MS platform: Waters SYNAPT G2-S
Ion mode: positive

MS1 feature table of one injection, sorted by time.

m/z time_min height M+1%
717.265 9.98 1.1e4 -
726.466 9.98 1.1e4 -
804.546 9.98 1.1e4 -
828.529 9.98 9.5e3 -
676.429 9.98 9.1e3 -
669.424 9.98 9.0e3 -
791.510 9.98 8.6e3 -
691.428 9.98 7.9e3 -
763.884 9.98 7.1e3 -
659.412 9.98 7.0e3 -
785.289 9.98 6.3e3 -
785.488 10.05 1.4e4 52
737.470 10.05 1.3e4 -
813.517 10.05 1.0e4 -
690.435 10.05 1.0e4 -
768.076 10.05 8.9e3 -
776.684 10.05 7.5e3 -
747.264 10.05 7.4e3 -
750.664 10.05 7.1e3 -
699.931 10.05 6.5e3 -
833.024 10.05 6.4e3 -
690.092 10.05 6.2e3 -
766.885 10.05 5.9e3 -
706.942 10.05 5.5e3 -
763.482 10.13 1.4e4 78
731.454 10.13 1.3e4 -
787.498 10.13 1.3e4 -
700.440 10.13 1.3e4 -
699.442 10.13 1.2e4 -
684.429 10.13 8.6e3 -
662.412 10.13 8.5e3 -
834.531 10.13 8.1e3 -
721.048 10.13 8.0e3 -
740.963 10.13 7.5e3 -
715.953 10.13 7.4e3 -
700.632 10.13 7.3e3 -
788.291 10.13 6.8e3 -
748.288 10.13 6.7e3 -
728.862 10.13 6.4e3 -
721.779 10.13 6.3e3 -
